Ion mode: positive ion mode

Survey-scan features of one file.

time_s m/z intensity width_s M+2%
635 359.240 1.6e4 3 -
635 361.235 1.6e4 3 -
635 217.104 1.4e4 3 -
635 236.070 1.4e4 4 -
635 121.966 1.3e4 2 -
635 713.442 9.4e3 2 -
635 189.113 6.3e3 7 -
635 165.113 3.3e4 2 -
635 158.965 2.2e4 3 -
635 148.087 1.2e4 3 -
635 421.210 7.1e3 2 -
636 822.529 5.1e4 1 -
636 230.141 4.8e4 1 -
636 349.183 4.6e4 2 -
636 261.130 3.4e4 2 -
636 305.157 2.8e4 2 -
636 825.556 2.8e4 2 -
636 834.592 6.0e4 2 -
636 804.551 4.3e4 2 -
636 723.496 4.0e4 2 -
636 666.484 3.3e4 1 -
636 790.557 3.1e4 1 -
636 816.582 1.9e4 2 -
636 721.472 1.5e4 2 -
636 818.592 1.1e4 2 -
636 738.526 7.8e3 2 -
636 344.300 7.4e3 3 -
636 802.512 7.0e3 3 -
636 747.482 6.6e3 2 -
636 778.548 5.2e4 1 -
636 344.877 4.7e4 1 -
636 239.966 4.2e4 2 -
636 232.927 3.0e4 2 -
636 793.559 2.9e4 2 -
636 842.520 2.6e4 1 -
636 198.940 2.5e4 1 -
636 735.582 2.5e4 3 -
636 836.609 2.3e4 2 -
636 273.917 2.1e4 2 -
636 761.082 1.9e4 1 -
636 494.809 1.7e4 2 -
636 772.051 1.6e4 2 -
636 777.551 1.5e4 2 -
636 830.558 1.4e4 2 -
636 785.069 1.4e4 1 -
636 776.550 1.4e4 2 -
636 845.538 1.4e4 1 -
636 743.045 1.3e4 2 -
636 749.518 1.2e4 3 -
636 346.255 7.9e3 2 -
636 234.883 7.4e3 2 -
636 216.950 7.1e3 3 -
636 385.285 7.0e3 3 -
636 822.636 6.5e3 2 -
636 223.990 6.4e3 8 -
636 739.463 5.9e3 3 -
636 829.533 5.9e3 2 -
636 700.525 5.1e4 2 -
636 319.193 4.9e4 2 -
636 506.359 4.7e4 2 -
636 751.050 4.6e4 1 -
636 392.777 4.4e4 2 -
636 413.786 4.4e4 2 -
636 362.253 3.9e4 1 -
636 321.210 3.8e4 2 -
636 464.749 3.7e4 2 -
636 763.602 3.7e4 2 -
636 773.610 3.6e4 2 -
636 721.578 3.6e4 2 -
636 594.483 3.4e4 2 -
636 786.881 3.4e4 1 -
636 380.270 3.0e4 3 -
636 814.636 3.0e4 2 -
636 404.784 2.9e4 2 -
636 424.778 2.6e4 2 -
636 689.559 2.6e4 2 -
636 381.742 2.5e4 2 -
636 750.038 2.4e4 2 -
636 764.053 2.4e4 1 -
636 364.259 2.4e4 2 -
636 463.742 2.3e4 2 -
636 793.068 2.1e4 2 -
636 405.784 1.9e4 2 -
636 605.548 1.7e4 3 -
636 426.320 1.6e4 2 -
636 362.760 1.6e4 2 -
636 403.769 1.5e4 2 -
636 386.760 1.5e4 2 -
636 477.755 1.5e4 2 -
636 753.537 1.5e4 2 -
636 674.517 1.5e4 2 -
636 723.043 1.4e4 2 -
636 759.057 1.4e4 2 -
636 369.742 1.4e4 3 -
636 384.285 1.3e4 3 -
636 395.758 1.3e4 3 -
636 744.051 1.3e4 1 -
636 771.047 1.2e4 2 -
636 361.272 1.2e4 2 -
636 339.218 1.2e4 2 -
636 729.583 1.2e4 2 -
636 797.623 1.1e4 2 -
636 257.939 1.1e4 2 -
636 692.558 1.1e4 2 -
636 520.340 1.1e4 1 -
636 731.597 1.1e4 2 -
636 805.079 1.0e4 1 -
636 336.219 9.7e3 2 -
636 490.813 9.7e3 2 -
636 806.080 9.4e3 2 -
636 382.747 9.3e3 3 -
636 784.066 8.9e3 1 -
636 410.762 8.6e3 2 -
636 360.220 8.4e3 2 -
636 776.052 8.4e3 1 -
636 497.199 8.3e3 1 -
636 529.723 8.2e3 1 -
636 476.310 8.0e3 3 -
636 492.343 7.6e3 2 -
636 758.037 7.3e3 2 -
636 838.633 6.8e3 1 -
636 820.608 6.8e3 3 -
636 800.514 6.3e3 1 -
636 199.950 6.2e3 1 -
636 868.514 6.2e3 3 -
636 528.721 6.2e3 1 -
636 503.329 6.0e3 2 -
637 603.532 5.8e4 2 -
637 230.889 4.9e4 2 -
637 702.540 3.6e4 2 -
637 343.286 3.6e4 2 -
637 577.518 3.1e4 3 -
637 752.555 2.7e4 2 -
637 385.756 2.2e4 2 -
637 815.691 2.1e4 2 -
637 627.531 2.0e4 3 -
637 575.503 1.7e4 3 -
637 730.581 1.6e4 2 -
637 601.517 1.6e4 3 -
637 391.270 1.6e4 3 -
637 394.750 1.2e4 3 -
637 472.733 1.2e4 2 -
637 464.348 1.1e4 2 -
637 422.231 1.0e4 2 -
637 800.626 9.3e3 2 -
637 299.890 9.0e3 3 -
637 331.842 8.3e3 9 -
637 421.727 8.2e3 2 -
637 625.519 7.2e3 3 -
637 717.574 7.0e3 3 -
637 471.719 6.9e3 2 -
637 502.499 6.9e3 2 -
637 476.747 6.3e3 2 -
637 583.505 6.2e3 2 -
637 548.405 6.0e3 1 -
637 803.514 5.7e3 2 -
637 271.916 4.3e4 3 -
637 247.891 2.3e4 2 -
637 379.758 1.2e4 2 -
637 248.900 1.2e4 8 -
637 347.817 1.1e4 8 -
637 370.250 1.1e4 4 -
637 335.170 1.0e4 2 -
637 378.208 6.2e3 2 -
637 98.961 4.2e4 5 -
637 379.251 2.4e4 2 -
637 407.761 1.7e4 3 -
637 100.956 1.6e4 4 -
637 143.981 1.0e4 2 -
637 420.765 7.4e3 2 -
637 303.883 6.9e3 7 -
638 165.987 2.9e4 4 -
638 163.990 2.3e4 2 -
638 167.985 8.2e3 3 -
638 955.424 7.9e3 2 -
638 129.953 6.3e3 46 -
638 259.895 5.8e3 6 -
638 96.962 5.1e4 6 -
638 241.884 3.0e4 2 -
638 945.401 1.7e4 1 -
638 124.956 1.5e4 4 -
638 941.392 1.2e4 1 -
638 126.970 1.1e4 5 -
638 91.505 8.8e3 7 -
638 261.891 7.9e3 4 -
638 124.087 5.3e4 5 -
638 172.957 4.7e4 3 -
638 230.141 3.8e4 3 -
638 131.930 2.9e4 3 -
638 225.911 2.5e4 3 -
638 174.954 2.3e4 3 -
638 90.508 2.0e4 6 -
638 247.167 1.9e4 4 -
638 115.963 1.5e4 8 -
638 943.404 1.3e4 2 -
638 133.928 1.2e4 3 -
638 369.351 9.1e3 4 -
638 163.098 8.2e3 6 -
638 197.916 7.7e3 3 -
638 99.513 7.3e3 7 -
638 279.096 7.2e3 4 -
638 117.959 6.5e3 6 -
638 148.086 6.2e3 4 -
639 142.976 3.7e4 9 -
639 125.083 1.1e4 6 -
639 186.956 8.1e3 7 -
639 231.904 7.0e3 5 -
639 156.985 6.8e3 5 -
639 231.138 6.3e3 4 -
639 149.082 6.0e3 5 -
639 111.983 1.6e4 15 -
639 165.113 8.4e3 4 -
639 98.512 7.3e3 21 -
639 127.967 6.2e3 4 -
639 108.962 6.0e3 6 -
640 89.507 3.7e4 19 -
640 258.887 1.2e4 29 -
640 118.065 1.2e4 11 -
640 68.994 1.0e4 17 -
640 169.977 2.8e4 27 -
640 247.894 1.7e4 3 -
640 275.888 1.3e4 9 -
640 81.521 2.4e4 8 -
640 61.008 9.1e3 8 -
641 123.040 1.5e4 15 -
641 392.815 9.7e3 7 -
641 272.933 7.6e3 11 -
641 156.041 7.0e3 11 -
641 219.899 2.8e4 11 -
641 176.971 7.3e3 18 -
642 112.956 2.3e4 15 -
642 260.925 2.1e4 10 -
642 297.876 8.1e3 12 -
642 82.014 7.5e3 14 -
643 167.013 2.0e4 16 -
643 272.936 7.1e3 4 -
643 236.939 9.1e3 33 -
643 151.035 6.5e3 30 -
644 208.944 2.9e4 15 -
646 171.992 1.3e4 22 -
647 302.926 7.1e3 16 -
647 302.928 6.8e3 4 -
648 279.092 6.4e3 12 -
648 218.974 1.2e4 26 -
651 260.925 8.1e3 10 -
652 276.895 8.6e3 39 -
654 318.898 8.3e3 25 -
654 279.092 5.9e3 8 -
654 114.965 1.1e4 41 -
655 111.971 1.1e4 7 -
657 334.871 6.0e3 22 -
657 126.956 7.6e3 38 -
657 234.946 6.8e3 12 -
658 259.895 8.4e3 26 -
660 241.981 2.8e4 3 -
660 316.054 2.3e4 1 -
660 88.952 1.6e4 1 -
660 198.940 1.2e4 2 -
660 88.021 8.6e3 2 -
660 77.038 8.2e3 2 -
660 280.096 7.2e3 2 -
660 182.985 4.1e4 27 -
660 287.888 1.8e4 25 -
660 200.995 1.1e4 31 -
663 236.942 7.6e3 3 -
663 234.949 6.0e3 3 -
665 142.080 7.8e3 23 -
665 142.967 1.1e4 2 -
667 236.942 6.8e3 2 -
670 255.942 8.9e3 38 -
670 142.965 1.1e4 1 -
672 142.970 1.1e4 6 -
675 298.037 5.8e3 3 -
676 236.939 6.9e3 9 -
689 273.951 1.1e4 2 -
690 279.095 4.4e4 2 -
690 316.054 3.2e4 1 -
690 88.952 2.3e4 1 -
690 77.039 1.5e4 1 -
690 198.940 1.5e4 1 -
690 100.112 1.1e4 2 -
690 350.834 8.5e3 2 -
690 220.872 6.2e3 1 -
693 158.027 2.5e4 80 -
695 273.951 1.1e4 6 -
697 236.939 5.9e3 6 -
698 273.955 1.1e4 7 -
704 290.945 6.0e3 32 -
711 273.951 1.1e4 3 -
711 255.942 6.9e3 9 -
718 185.115 6.0e3 80 -
